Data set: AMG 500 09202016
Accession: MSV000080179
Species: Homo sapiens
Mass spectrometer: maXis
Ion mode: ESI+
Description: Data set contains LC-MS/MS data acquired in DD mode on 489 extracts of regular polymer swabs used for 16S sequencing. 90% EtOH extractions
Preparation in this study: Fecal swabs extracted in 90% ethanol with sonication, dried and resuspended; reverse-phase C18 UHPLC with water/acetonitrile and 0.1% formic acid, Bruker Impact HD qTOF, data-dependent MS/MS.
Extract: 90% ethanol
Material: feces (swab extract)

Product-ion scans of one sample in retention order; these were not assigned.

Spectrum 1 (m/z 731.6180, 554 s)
M/Z = 227.2058; 228.2109; 255.2388; 256.2414; 283.2704; 284.2719; 311.3005; 312.3032
INTENSITY = 619; 58; 924; 123; 999; 149; 699; 181

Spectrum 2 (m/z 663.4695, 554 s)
M/Z = 251.0534; 327.0891; 383.1538; 439.2160; 440.2171; 495.2757; 496.2789; 607.4050; 608.4141; 663.4697
INTENSITY = 240; 580; 390; 992; 282; 674; 190; 999; 342; 908

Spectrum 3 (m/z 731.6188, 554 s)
M/Z = 227.2076; 228.2101; 255.2387; 256.2438; 283.2717; 284.2730; 311.3023; 312.3041; 313.3110
INTENSITY = 692; 160; 999; 97; 858; 155; 637; 111; 44

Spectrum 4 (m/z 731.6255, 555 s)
M/Z = 227.2078; 228.2119; 255.2391; 256.2444; 283.2705; 284.2745; 311.3033; 312.3076
INTENSITY = 717; 44; 940; 117; 999; 128; 709; 150

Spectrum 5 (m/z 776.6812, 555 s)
M/Z = 227.2083; 233.1893; 255.2390; 283.2719; 284.2808; 309.2839; 310.2863; 311.3072; 774.6580; 776.6815
INTENSITY = 118; 33; 415; 238; 52; 160; 39; 70; 100; 999

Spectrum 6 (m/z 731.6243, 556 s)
M/Z = 227.2080; 228.2143; 255.2397; 256.2458; 283.2719; 284.2750; 311.3037; 312.3103
INTENSITY = 999; 164; 749; 132; 499; 164; 925; 210

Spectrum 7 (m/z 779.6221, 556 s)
M/Z = 227.2105; 255.2443; 283.2667; 309.2786; 310.2857; 311.3032; 661.8802; 776.6833; 777.6900; 779.6262
INTENSITY = 30; 25; 29; 19; 18; 28; 16; 288; 141; 999

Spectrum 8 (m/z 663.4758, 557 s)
M/Z = 251.0560; 327.0892; 383.1550; 439.2191; 495.2807; 496.2867; 551.3479; 607.4105; 608.4125; 663.4746
INTENSITY = 129; 290; 229; 450; 420; 178; 337; 871; 342; 999

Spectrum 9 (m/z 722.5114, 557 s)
M/Z = 327.0875; 383.1539; 439.2195; 440.2231; 495.2806; 496.2871; 551.3477; 607.4077; 663.4767; 664.4785
INTENSITY = 440; 300; 491; 202; 999; 296; 225; 363; 947; 436

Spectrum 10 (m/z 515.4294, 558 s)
M/Z = 83.0851; 89.0086; 95.0891; 143.0211; 161.0337; 247.2513; 248.2500; 265.2603; 266.2673; 329.2251
INTENSITY = 47; 212; 66; 999; 132; 62; 77; 78; 56; 119

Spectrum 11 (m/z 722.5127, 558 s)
M/Z = 251.0589; 327.0918; 383.1558; 439.2188; 495.2866; 496.2864; 551.3517; 607.4135; 663.4779; 664.4789
INTENSITY = 176; 262; 232; 497; 563; 293; 154; 212; 999; 483

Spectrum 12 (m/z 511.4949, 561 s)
M/Z = 83.0900; 143.0220; 151.1559; 161.0331; 185.1624; 211.2169; 229.2283; 247.2494; 265.2654; 475.4714
INTENSITY = 256; 604; 245; 296; 276; 204; 575; 458; 999; 200

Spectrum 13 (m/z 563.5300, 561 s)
M/Z = 83.0890; 95.0895; 97.1054; 109.1052; 111.1218; 139.1183; 165.1364; 245.2398; 263.2491; 265.2621
INTENSITY = 255; 279; 521; 222; 320; 212; 202; 407; 999; 357

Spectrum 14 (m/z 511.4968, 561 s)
M/Z = 83.0899; 93.0737; 109.1063; 135.1205; 143.0220; 211.2136; 229.2280; 247.2463; 265.2622; 283.2805
INTENSITY = 294; 230; 213; 333; 443; 460; 507; 425; 999; 223

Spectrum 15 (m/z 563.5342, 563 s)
M/Z = 81.0748; 83.0894; 95.0925; 97.1059; 111.1223; 121.1099; 245.2397; 263.2519; 264.2582; 265.2634
INTENSITY = 514; 768; 490; 518; 405; 363; 845; 999; 461; 348

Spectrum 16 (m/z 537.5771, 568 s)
M/Z = 255.2544; 281.3137; 282.3028; 283.3045; 299.3332; 300.3362; 310.3320; 537.5717
INTENSITY = 50; 247; 999; 270; 453; 86; 49; 471

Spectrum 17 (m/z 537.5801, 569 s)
M/Z = 254.2735; 281.3216; 282.3040; 283.3078; 299.3313; 300.3365; 537.5836
INTENSITY = 59; 272; 999; 177; 368; 48; 447

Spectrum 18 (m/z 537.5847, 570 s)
M/Z = 271.3070; 281.3186; 282.3050; 283.3080; 299.3344; 300.3333; 310.3356; 537.5881
INTENSITY = 44; 344; 999; 337; 627; 151; 49; 408

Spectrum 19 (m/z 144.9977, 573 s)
M/Z = 121.9558; 121.9797; 122.0338; 123.9773; 131.9763; 132.9739; 144.9999
INTENSITY = 77; 999; 48; 58; 387; 77; 216

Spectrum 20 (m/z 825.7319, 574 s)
M/Z = 283.2959; 284.3031; 821.7825; 822.6086; 825.7324
INTENSITY = 52; 24; 17; 5; 999

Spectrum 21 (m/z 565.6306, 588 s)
M/Z = 97.1192; 135.1436; 149.1620; 209.2336; 247.2900; 265.3068; 266.3051; 283.3223; 529.5934; 547.6181
INTENSITY = 150; 159; 142; 193; 167; 999; 188; 277; 146; 140

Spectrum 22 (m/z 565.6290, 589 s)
M/Z = 111.1017; 115.0980; 121.1274; 149.1644; 157.1528; 247.2933; 265.3055; 266.3120; 283.3182; 529.6054
INTENSITY = 111; 112; 169; 136; 193; 422; 999; 282; 281; 285

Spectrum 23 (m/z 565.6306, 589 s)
M/Z = 81.0871; 95.1029; 121.1269; 153.1613; 157.1542; 167.1777; 247.2972; 265.3055; 266.3122; 283.3185
INTENSITY = 154; 116; 105; 89; 112; 102; 122; 999; 266; 195

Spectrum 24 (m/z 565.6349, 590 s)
M/Z = 83.1010; 95.1057; 111.1040; 135.1427; 163.1804; 247.2938; 265.3064; 266.3134; 283.3228; 529.6041
INTENSITY = 118; 112; 107; 164; 116; 327; 999; 130; 258; 208

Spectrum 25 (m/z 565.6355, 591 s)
M/Z = 81.0854; 83.1036; 97.0841; 149.1660; 213.2319; 247.2950; 265.3101; 266.3122; 283.3226; 529.6083
INTENSITY = 92; 122; 76; 105; 91; 330; 999; 174; 296; 89

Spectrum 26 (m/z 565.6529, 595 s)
M/Z = 83.1051; 97.1249; 111.1415; 123.1466; 135.1486; 247.3004; 265.3157; 266.3191; 283.3302; 529.6253
INTENSITY = 80; 175; 79; 90; 112; 297; 999; 131; 209; 115

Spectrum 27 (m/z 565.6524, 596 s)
M/Z = 95.1079; 121.1308; 135.1484; 139.1450; 167.1843; 247.3011; 265.3161; 266.3199; 283.3328; 529.6243
INTENSITY = 95; 93; 139; 94; 101; 213; 999; 144; 258; 130

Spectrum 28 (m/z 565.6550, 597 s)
M/Z = 81.0880; 95.1092; 97.0875; 97.1250; 135.1494; 181.2038; 247.3017; 265.3161; 266.3220; 283.3315
INTENSITY = 112; 112; 114; 109; 141; 102; 237; 999; 122; 326

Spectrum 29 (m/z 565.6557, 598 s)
M/Z = 83.1051; 95.1081; 121.1313; 135.1502; 149.1680; 247.3024; 265.3178; 266.3188; 283.3332; 529.6312
INTENSITY = 105; 95; 177; 116; 119; 260; 999; 102; 390; 100

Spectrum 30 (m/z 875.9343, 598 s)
M/Z = 283.3330; 284.3362; 311.3709; 312.3745
INTENSITY = 999; 180; 951; 193

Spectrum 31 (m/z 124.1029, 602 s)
M/Z = 82.9485; 83.0703; 124.1029
INTENSITY = 75; 54; 999

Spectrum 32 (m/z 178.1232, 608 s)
M/Z = 91.0525; 119.0560; 124.0867; 141.9358; 160.0794; 160.9963; 178.1247
INTENSITY = 91; 140; 71; 100; 100; 97; 999

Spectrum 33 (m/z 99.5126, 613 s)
M/Z = 87.0068; 88.0050; 89.0040; 96.0101; 97.0093; 98.0049
INTENSITY = 128; 161; 104; 491; 999; 126

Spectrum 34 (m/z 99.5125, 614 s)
M/Z = 74.9360; 87.0048; 88.0044; 92.9474; 96.0084; 97.0092; 98.0070
INTENSITY = 82; 350; 146; 62; 214; 999; 53

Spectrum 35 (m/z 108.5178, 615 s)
M/Z = 85.0068; 87.0043; 95.0104; 96.0099; 97.0100; 98.0149; 100.1023; 100.9436; 105.0155; 106.0148
INTENSITY = 390; 483; 214; 999; 335; 125; 98; 200; 321; 646

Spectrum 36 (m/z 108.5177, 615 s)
M/Z = 80.9314; 87.0045; 89.9466; 95.0141; 96.0097; 97.0103; 98.0112; 100.0232; 105.0148; 106.0120
INTENSITY = 119; 999; 122; 189; 978; 405; 269; 147; 339; 168

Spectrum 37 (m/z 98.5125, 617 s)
M/Z = 86.0064; 87.0042; 88.0025; 88.0198; 95.0120; 95.1262; 96.0093; 96.0877; 97.0107
INTENSITY = 214; 999; 56; 47; 140; 70; 827; 93; 394

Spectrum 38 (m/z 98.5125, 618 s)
M/Z = 86.0077; 87.0042; 87.0747; 88.0054; 90.9468; 95.0130; 95.0306; 96.0100; 97.0105
INTENSITY = 183; 586; 84; 65; 102; 93; 88; 999; 213

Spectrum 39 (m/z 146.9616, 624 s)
M/Z = 114.9725; 117.9349; 118.0740; 119.9749; 122.0210; 123.9638; 124.9709; 128.9505; 136.9603; 146.9635
INTENSITY = 559; 263; 151; 184; 166; 462; 263; 408; 148; 999

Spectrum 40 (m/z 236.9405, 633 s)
M/Z = 168.9225; 169.9373; 185.9293; 201.9231; 203.9361; 204.9377; 213.9238; 214.8926; 219.8699; 231.9337
INTENSITY = 98; 166; 169; 275; 196; 112; 999; 104; 125; 196

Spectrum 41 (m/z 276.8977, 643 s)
M/Z = 167.9365; 168.9227; 169.9332; 201.9231; 203.9421; 213.9212; 231.9350; 252.9670; 253.8875; 275.1165
INTENSITY = 305; 347; 497; 456; 527; 999; 573; 289; 326; 289

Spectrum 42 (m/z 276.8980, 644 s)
M/Z = 169.9372; 183.9165; 186.9407; 201.9227; 213.9227; 215.8982; 226.8968; 231.9357; 236.9407; 238.9179
INTENSITY = 285; 505; 205; 330; 999; 258; 388; 684; 406; 209

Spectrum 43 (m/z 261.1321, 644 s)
M/Z = 100.9430; 170.0013; 179.9038; 211.9870; 226.8933; 236.9865; 237.9064; 239.8036; 255.9196; 261.1324
INTENSITY = 113; 89; 99; 78; 120; 135; 89; 117; 96; 999

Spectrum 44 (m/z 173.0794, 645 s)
M/Z = 96.9477; 116.9713; 122.0172; 130.9656; 131.0120; 142.9668; 148.9789; 150.0227; 152.9575; 173.0758
INTENSITY = 165; 140; 377; 186; 140; 165; 999; 237; 182; 309

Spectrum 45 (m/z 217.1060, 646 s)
M/Z = 90.9454; 100.0758; 102.0888; 102.9477; 134.9535; 166.9134; 176.9789; 185.9053; 195.9764; 217.1074
INTENSITY = 115; 153; 150; 111; 104; 108; 216; 129; 146; 999

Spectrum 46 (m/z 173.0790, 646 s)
M/Z = 84.9617; 128.9890; 130.9675; 148.9761; 149.9410; 150.0113; 154.9684; 155.9740; 167.9531; 173.0802
INTENSITY = 334; 300; 591; 812; 421; 413; 248; 239; 513; 999

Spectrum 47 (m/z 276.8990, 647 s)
M/Z = 169.9301; 183.9087; 201.9300; 203.9398; 213.9219; 215.9023; 231.9395; 236.9391; 250.8133; 254.8806
INTENSITY = 322; 155; 376; 370; 999; 199; 424; 183; 155; 158

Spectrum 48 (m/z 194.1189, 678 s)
M/Z = 118.9425; 127.9726; 128.9360; 135.0461; 144.0418; 167.9726; 169.9561; 184.9938
INTENSITY = 340; 351; 538; 999; 560; 220; 275; 263

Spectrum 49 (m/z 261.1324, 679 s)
M/Z = 147.9727; 187.0913; 226.8901; 234.9542; 249.9153; 261.1309
INTENSITY = 71; 128; 101; 108; 142; 999

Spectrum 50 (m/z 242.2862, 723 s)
M/Z = 85.0997; 173.0890; 242.2844
INTENSITY = 132; 99; 999

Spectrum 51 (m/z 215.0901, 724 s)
M/Z = 81.0646; 215.0899
INTENSITY = 175; 999

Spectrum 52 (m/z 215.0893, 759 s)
M/Z = 90.8914; 131.9291; 138.0991; 149.9409; 167.9489; 168.9242; 172.9563; 173.9548; 215.0903
INTENSITY = 53; 192; 45; 930; 269; 106; 122; 102; 999

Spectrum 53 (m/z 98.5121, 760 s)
M/Z = 78.0002; 86.0065; 87.0040; 95.0118; 96.0094; 96.0930; 97.0091
INTENSITY = 95; 101; 645; 68; 999; 119; 72

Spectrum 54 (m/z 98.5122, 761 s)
M/Z = 77.9982; 86.0072; 87.0035; 88.0047; 90.0818; 90.9486; 95.0112; 96.0095; 97.0113
INTENSITY = 308; 215; 999; 87; 50; 115; 181; 618; 180

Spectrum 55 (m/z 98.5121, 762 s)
M/Z = 74.9369; 78.0021; 84.9447; 86.0074; 86.9770; 87.0047; 88.0064; 95.0118; 96.0086; 97.0102
INTENSITY = 67; 134; 50; 74; 46; 999; 159; 43; 536; 147

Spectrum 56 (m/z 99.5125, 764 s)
M/Z = 77.9973; 87.0046; 88.0043; 90.9456; 96.0095; 97.0095; 98.0076
INTENSITY = 94; 608; 254; 99; 999; 939; 205

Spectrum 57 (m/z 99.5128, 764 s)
M/Z = 87.0046; 88.0040; 92.9493; 96.0089; 97.0100; 98.0118
INTENSITY = 427; 216; 53; 569; 999; 57

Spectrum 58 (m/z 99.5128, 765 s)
M/Z = 87.0044; 88.0059; 88.0220; 89.9519; 90.9450; 96.0095; 97.0088; 97.8730; 98.0051
INTENSITY = 902; 177; 87; 43; 78; 833; 999; 47; 87

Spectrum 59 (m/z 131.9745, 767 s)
M/Z = 87.0446; 88.9538; 107.9522; 113.9624; 115.9601; 120.9576; 121.9726; 125.9634; 129.0327; 131.9734
INTENSITY = 137; 197; 133; 339; 206; 197; 146; 261; 184; 999
